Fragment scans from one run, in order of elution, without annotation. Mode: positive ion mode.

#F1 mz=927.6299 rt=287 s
BEGIN PEAKS
426.300, 999
448.305, 611
444.309, 467
427.302, 296
337.252, 254
480.330, 157
449.308, 151
462.319, 121
445.314, 119
430.293, 114
355.262, 102
446.290, 84
373.273, 78
338.256, 78
309.256, 65
481.335, 54
428.306, 45
319.242, 45
463.324, 41
412.283, 41
356.266, 32
447.294, 31
450.310, 30
431.299, 25
227.144, 21
374.280, 21
END PEAKS

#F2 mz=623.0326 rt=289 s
BEGIN PEAKS
623.031, 999
540.006, 906
477.989, 359
558.018, 306
393.970, 189
475.994, 186
455.989, 153
415.973, 129
541.009, 120
413.977, 118
331.955, 97
351.960, 82
457.982, 59
289.943, 49
353.955, 45
559.022, 38
END PEAKS

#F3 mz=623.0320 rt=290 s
BEGIN PEAKS
623.032, 999
540.006, 923
477.990, 342
558.018, 311
475.996, 208
455.988, 192
393.971, 183
413.977, 131
415.973, 127
541.008, 102
331.953, 99
289.943, 69
457.981, 65
351.959, 57
478.990, 47
395.966, 37
290.928, 37
353.956, 37
END PEAKS

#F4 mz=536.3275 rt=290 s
BEGIN PEAKS
184.073, 999
104.108, 145
518.324, 132
185.076, 57
125.000, 35
393.275, 34
519.327, 31
500.308, 24
258.110, 23
267.174, 22
END PEAKS

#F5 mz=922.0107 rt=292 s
BEGIN PEAKS
922.010, 999
416.314, 198
184.076, 44
518.320, 35
417.328, 27
410.276, 23
632.344, 20
531.291, 19
789.975, 16
341.284, 16
355.260, 15
459.271, 15
677.972, 14
456.302, 14
470.277, 13
471.296, 11
500.324, 11
512.313, 11
104.109, 11
374.288, 10
158.097, 10
538.364, 10
513.301, 10
519.337, 10
461.279, 9
123.119, 9
373.262, 9
168.073, 9
552.358, 9
701.265, 9
240.167, 8
END PEAKS

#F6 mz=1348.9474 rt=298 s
BEGIN PEAKS
432.310, 999
450.321, 783
414.300, 582
433.314, 283
899.634, 233
451.324, 223
415.303, 153
900.637, 147
434.316, 43
901.643, 39
452.327, 35
416.306, 27
END PEAKS

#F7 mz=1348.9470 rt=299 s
BEGIN PEAKS
432.311, 999
450.321, 813
414.301, 643
433.315, 262
451.325, 211
415.302, 114
472.302, 112
899.636, 99
900.653, 61
452.329, 37
416.306, 36
473.304, 32
434.320, 30
401.770, 23
446.288, 23
END PEAKS

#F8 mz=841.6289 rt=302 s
BEGIN PEAKS
414.299, 999
415.303, 286
432.310, 192
450.321, 120
339.267, 85
433.313, 50
416.306, 43
451.324, 30
321.257, 27
430.294, 26
340.271, 23
END PEAKS

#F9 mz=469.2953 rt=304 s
BEGIN PEAKS
414.300, 999
184.075, 440
415.304, 413
397.272, 313
454.294, 294
339.274, 195
411.245, 155
158.082, 139
211.146, 131
215.182, 127
229.159, 127
135.117, 102
213.166, 96
243.174, 96
321.257, 96
161.133, 95
283.208, 90
187.149, 89
466.305, 87
147.116, 86
203.184, 84
332.225, 83
159.112, 79
467.355, 76
243.208, 72
413.263, 72
351.227, 70
324.275, 67
409.337, 66
177.167, 65
458.314, 65
238.140, 64
304.183, 64
109.103, 64
229.191, 61
179.064, 60
END PEAKS

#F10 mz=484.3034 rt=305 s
BEGIN PEAKS
484.301, 999
184.073, 110
414.291, 38
121.101, 37
482.290, 36
201.165, 29
189.126, 29
428.226, 28
415.296, 27
177.126, 27
448.290, 26
159.124, 25
104.112, 25
464.324, 25
466.278, 24
441.252, 23
339.267, 23
290.153, 22
319.244, 22
149.133, 21
267.206, 20
430.267, 20
107.051, 20
423.162, 19
445.290, 19
239.184, 19
346.142, 19
467.222, 19
178.167, 18
420.731, 18
427.323, 18
229.156, 18
END PEAKS

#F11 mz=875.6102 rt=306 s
BEGIN PEAKS
486.318, 999
487.322, 240
484.304, 232
414.297, 103
485.304, 56
356.296, 42
412.281, 29
415.300, 25
488.327, 22
END PEAKS

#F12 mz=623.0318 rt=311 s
BEGIN PEAKS
540.006, 999
623.031, 961
477.988, 387
558.017, 314
430.331, 297
475.993, 220
393.972, 195
455.987, 172
341.284, 159
323.274, 135
415.973, 125
413.977, 118
541.007, 118
331.953, 103
448.342, 85
351.960, 79
431.334, 73
289.943, 61
353.955, 53
478.987, 49
457.983, 48
333.950, 47
373.964, 42
329.959, 41
395.967, 40
391.975, 39
291.939, 37
274.932, 36
287.947, 36
END PEAKS

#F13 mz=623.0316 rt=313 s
BEGIN PEAKS
540.005, 999
623.032, 921
477.989, 379
558.017, 353
430.331, 235
393.970, 222
475.993, 210
455.988, 192
413.976, 144
415.971, 136
341.284, 135
323.274, 128
331.955, 105
351.960, 99
541.009, 91
457.983, 66
289.943, 62
448.341, 50
269.936, 48
478.990, 43
431.335, 41
373.966, 39
342.287, 39
333.950, 38
353.955, 37
395.966, 36
292.926, 35
329.957, 35
END PEAKS

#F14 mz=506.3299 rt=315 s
BEGIN PEAKS
201.164, 999
215.178, 899
506.329, 640
184.074, 604
381.315, 475
147.116, 443
126.023, 440
203.180, 423
161.130, 371
175.147, 363
187.147, 357
250.114, 332
243.211, 309
189.166, 284
133.100, 265
149.131, 258
159.120, 247
219.175, 247
216.185, 243
145.101, 233
121.100, 230
443.271, 226
173.134, 217
257.225, 197
135.116, 187
229.197, 187
276.124, 185
95.084, 159
461.297, 151
116.072, 146
163.145, 140
151.111, 134
199.150, 130
109.099, 129
410.231, 127
342.165, 126
END PEAKS

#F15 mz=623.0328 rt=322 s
BEGIN PEAKS
623.032, 999
540.006, 982
477.989, 389
558.016, 354
393.971, 247
475.993, 229
455.988, 195
413.976, 157
415.973, 125
541.008, 119
331.954, 116
351.960, 99
289.943, 75
457.984, 72
353.953, 53
287.948, 48
395.968, 47
478.987, 46
329.959, 44
411.983, 42
292.922, 40
290.930, 40
125.992, 38
269.937, 38
END PEAKS

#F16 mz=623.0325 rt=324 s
BEGIN PEAKS
540.005, 999
623.031, 840
477.988, 387
558.016, 325
393.970, 209
475.993, 207
455.986, 177
415.972, 130
413.977, 129
541.007, 124
331.954, 105
351.959, 94
289.942, 78
457.984, 57
329.958, 48
353.956, 47
478.983, 45
290.927, 44
269.938, 43
287.948, 43
395.969, 42
309.951, 37
559.021, 36
333.949, 36
373.962, 35
411.977, 33
END PEAKS

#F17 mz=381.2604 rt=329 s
BEGIN PEAKS
381.260, 999
184.073, 218
104.109, 107
335.251, 102
199.149, 92
120.998, 83
174.130, 83
349.232, 78
99.080, 75
255.211, 66
192.140, 65
256.004, 61
255.121, 59
364.148, 57
145.101, 56
281.174, 55
298.974, 55
END PEAKS

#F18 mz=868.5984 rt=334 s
BEGIN PEAKS
445.291, 999
443.276, 315
446.295, 282
444.279, 127
447.298, 56
463.302, 49
369.280, 32
395.296, 26
464.307, 22
END PEAKS

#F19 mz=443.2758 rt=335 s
BEGIN PEAKS
443.276, 999
441.263, 175
184.072, 159
370.276, 33
157.098, 33
175.153, 31
369.286, 29
159.121, 26
335.238, 22
227.183, 21
135.114, 20
111.008, 18
283.120, 18
124.998, 17
337.210, 16
213.160, 15
410.265, 15
173.129, 15
393.181, 15
104.109, 15
440.342, 15
189.108, 14
217.191, 14
126.028, 14
171.111, 14
337.245, 14
275.197, 13
334.224, 13
277.199, 13
283.285, 13
199.142, 13
225.067, 13
387.279, 13
99.082, 13
END PEAKS

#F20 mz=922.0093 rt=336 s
BEGIN PEAKS
922.006, 999
184.073, 175
443.277, 65
504.302, 52
471.304, 48
104.107, 37
542.325, 36
501.237, 33
445.236, 32
503.338, 28
195.138, 22
503.224, 20
501.302, 19
790.987, 19
472.305, 16
677.982, 16
502.259, 15
125.003, 15
500.304, 15
381.272, 14
201.160, 13
504.236, 12
516.306, 12
441.262, 12
675.991, 11
295.110, 11
500.346, 11
790.024, 11
315.184, 11
591.158, 11
514.307, 10
919.560, 10
443.359, 10
494.343, 10
END PEAKS

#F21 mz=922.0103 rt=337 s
BEGIN PEAKS
922.008, 999
184.073, 174
565.952, 24
520.333, 17
104.107, 16
565.305, 14
677.997, 14
394.172, 13
494.320, 13
573.297, 13
531.334, 13
185.080, 12
254.978, 12
329.194, 12
445.282, 12
791.024, 12
497.300, 11
259.208, 11
351.158, 11
414.306, 11
END PEAKS

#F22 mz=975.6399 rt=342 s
BEGIN PEAKS
542.321, 999
483.249, 517
184.074, 342
543.326, 235
104.107, 196
520.339, 135
484.250, 81
544.331, 80
521.342, 77
543.266, 35
504.311, 30
518.310, 30
528.291, 28
485.254, 27
416.309, 25
105.111, 24
275.019, 24
505.258, 24
313.206, 24
745.280, 24
END PEAKS

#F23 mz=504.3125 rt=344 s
BEGIN PEAKS
184.073, 999
146.980, 155
213.163, 154
199.151, 132
313.271, 95
131.086, 85
459.250, 80
211.148, 62
203.146, 55
104.108, 54
250.113, 52
175.150, 50
241.189, 49
124.997, 47
133.101, 46
185.082, 46
255.206, 43
119.085, 42
186.080, 41
264.268, 41
159.113, 40
504.318, 39
197.132, 39
323.269, 38
265.197, 37
325.284, 37
126.021, 37
162.132, 37
252.267, 35
424.247, 35
149.128, 34
227.185, 34
185.133, 34
502.350, 30
379.301, 30
318.169, 30
END PEAKS

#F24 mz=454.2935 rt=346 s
BEGIN PEAKS
313.272, 999
454.296, 927
184.073, 574
337.255, 282
282.279, 260
314.274, 237
412.286, 208
155.010, 173
185.131, 168
201.168, 140
95.088, 137
133.100, 125
187.148, 125
163.146, 120
199.147, 114
319.236, 113
229.194, 109
213.161, 99
159.114, 97
209.133, 94
119.084, 93
283.283, 86
191.141, 84
161.132, 79
145.103, 76
241.159, 75
380.272, 75
225.164, 70
209.158, 66
175.150, 65
203.180, 65
157.102, 63
452.274, 63
393.313, 61
137.130, 59
121.100, 59
END PEAKS

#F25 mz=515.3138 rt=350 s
BEGIN PEAKS
459.248, 999
104.108, 256
313.274, 150
146.982, 120
460.251, 63
478.329, 49
184.075, 24
END PEAKS

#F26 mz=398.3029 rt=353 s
BEGIN PEAKS
184.074, 999
173.097, 170
383.264, 152
133.972, 141
227.142, 126
309.164, 104
296.292, 90
197.131, 85
185.075, 80
185.131, 78
250.170, 76
325.217, 75
131.088, 73
175.111, 71
181.101, 65
124.998, 64
151.983, 64
136.086, 63
396.208, 54
275.185, 52
171.117, 50
131.975, 49
351.239, 47
187.111, 46
366.300, 44
195.119, 43
187.148, 42
333.235, 42
161.135, 42
159.118, 41
291.210, 39
305.212, 38
237.127, 38
396.280, 37
200.157, 37
207.120, 37
END PEAKS

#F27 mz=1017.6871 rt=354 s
BEGIN PEAKS
184.073, 999
496.340, 441
522.359, 284
497.344, 127
518.319, 125
544.332, 112
104.106, 98
459.244, 72
523.357, 72
105.111, 40
478.333, 40
1017.686, 36
519.323, 35
524.364, 31
258.108, 30
545.343, 30
185.075, 28
146.984, 27
460.249, 24
END PEAKS

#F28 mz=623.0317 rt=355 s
BEGIN PEAKS
540.006, 999
623.031, 991
477.989, 382
558.016, 318
475.994, 237
455.988, 204
393.970, 196
415.972, 135
413.977, 134
541.007, 111
184.073, 103
331.954, 96
351.961, 81
289.943, 64
457.983, 61
287.947, 53
478.989, 50
373.962, 49
269.935, 49
353.955, 45
333.951, 39
559.022, 38
290.926, 37
END PEAKS

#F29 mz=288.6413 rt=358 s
BEGIN PEAKS
256.002, 999
240.099, 542
184.072, 500
274.015, 430
214.939, 396
270.967, 279
104.109, 259
252.955, 238
237.993, 203
125.000, 166
181.023, 125
188.924, 107
232.953, 95
275.012, 86
257.010, 80
121.102, 78
240.958, 77
273.015, 76
258.008, 75
272.025, 75
164.986, 74
238.998, 63
236.000, 63
95.087, 62
226.941, 62
97.104, 58
165.029, 58
135.117, 56
169.032, 55
206.948, 54
229.988, 53
187.008, 52
253.957, 51
231.119, 47
146.972, 46
166.974, 45
END PEAKS

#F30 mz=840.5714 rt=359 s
BEGIN PEAKS
544.337, 999
485.263, 935
104.107, 331
545.341, 260
486.268, 223
184.073, 200
546.341, 52
487.269, 43
146.982, 29
105.110, 24
END PEAKS

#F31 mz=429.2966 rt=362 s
BEGIN PEAKS
429.293, 999
184.073, 980
427.280, 254
324.325, 105
311.294, 97
125.004, 82
245.191, 69
339.267, 67
414.300, 66
335.266, 65
209.136, 62
189.160, 54
326.329, 54
169.126, 50
173.139, 49
201.122, 46
212.072, 45
330.201, 45
305.213, 44
237.153, 43
335.191, 42
98.988, 42
227.174, 42
392.303, 42
161.128, 39
234.055, 39
243.215, 39
149.095, 39
151.095, 39
273.224, 39
137.133, 38
END PEAKS

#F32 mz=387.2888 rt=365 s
BEGIN PEAKS
184.073, 999
276.193, 114
159.116, 105
125.001, 98
290.215, 82
104.108, 80
385.280, 78
173.127, 77
147.116, 76
349.236, 73
355.260, 73
185.076, 73
206.160, 70
298.177, 62
222.160, 59
177.125, 59
217.156, 58
213.159, 56
387.293, 54
179.129, 53
189.125, 51
108.092, 49
227.140, 48
146.099, 48
241.195, 47
294.201, 46
149.131, 45
163.022, 45
223.148, 45
308.225, 45
199.161, 44
217.093, 44
274.225, 43
287.957, 43
211.108, 42
END PEAKS

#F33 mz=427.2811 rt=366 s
BEGIN PEAKS
427.280, 999
184.073, 444
124.999, 56
324.325, 53
353.178, 53
147.122, 49
191.179, 48
335.171, 46
121.064, 45
227.140, 41
304.194, 38
95.088, 38
223.106, 33
177.128, 32
233.201, 32
285.097, 31
290.155, 31
239.176, 30
199.154, 30
123.118, 29
165.087, 29
184.999, 28
205.036, 28
209.117, 28
303.136, 28
407.288, 28
296.189, 27
308.083, 27
215.141, 27
425.286, 27
240.178, 26
END PEAKS

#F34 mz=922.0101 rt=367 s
BEGIN PEAKS
922.010, 999
184.074, 313
522.354, 148
427.284, 133
518.321, 128
459.248, 102
428.286, 85
513.260, 83
919.606, 82
512.258, 58
519.326, 53
514.270, 40
405.299, 37
789.974, 28
520.345, 23
515.266, 22
429.286, 21
488.295, 20
517.286, 20
185.077, 20
517.322, 20
478.329, 19
571.171, 18
677.972, 16
517.366, 16
496.345, 16
516.316, 16
119.060, 15
104.110, 14
373.276, 14
416.313, 13
484.221, 13
417.095, 13
516.273, 13
477.229, 13
504.337, 13
END PEAKS

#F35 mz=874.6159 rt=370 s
BEGIN PEAKS
427.281, 999
470.324, 365
428.287, 300
184.074, 289
471.325, 76
429.289, 37
472.329, 26
423.286, 23
425.263, 21
412.284, 21
END PEAKS

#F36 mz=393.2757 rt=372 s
BEGIN PEAKS
184.073, 999
290.211, 477
308.221, 132
364.249, 83
291.213, 67
185.074, 42
125.000, 30
END PEAKS

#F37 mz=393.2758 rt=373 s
BEGIN PEAKS
184.074, 999
290.211, 441
308.222, 109
291.214, 79
364.248, 74
185.077, 50
125.000, 45
262.215, 23
309.224, 20
END PEAKS

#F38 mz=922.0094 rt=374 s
BEGIN PEAKS
922.010, 999
184.072, 304
919.601, 76
470.292, 39
185.078, 38
789.994, 28
104.107, 24
546.358, 23
677.986, 20
518.336, 15
431.297, 15
472.301, 14
736.568, 13
339.180, 12
350.229, 12
386.305, 12
571.301, 11
854.331, 11
339.222, 11
497.351, 11
351.251, 11
675.430, 11
END PEAKS

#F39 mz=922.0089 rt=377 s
BEGIN PEAKS
922.011, 999
184.074, 357
301.140, 65
919.594, 36
677.975, 35
185.075, 28
473.311, 27
104.104, 23
789.983, 22
546.348, 18
565.943, 17
487.343, 16
544.331, 15
886.550, 15
420.242, 14
889.561, 14
919.458, 14
307.223, 14
489.316, 13
416.303, 13
884.520, 13
END PEAKS

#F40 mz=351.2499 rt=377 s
BEGIN PEAKS
351.250, 999
184.074, 127
125.001, 111
349.237, 96
117.073, 73
189.167, 71
349.331, 44
105.074, 44
292.090, 44
329.167, 44
109.067, 43
195.102, 42
END PEAKS

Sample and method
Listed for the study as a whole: Alouatta sara, Amazona leucocephala, apteryx mantelli, Arapaima gigas
Mass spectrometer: maXis
Material: gall bladder
Method: positive ESI, C18, maXis qTOF
Order: primates
Extract: methanol (100%)
Project: BileAcid - AnimalExtracts 88 positive
Accession: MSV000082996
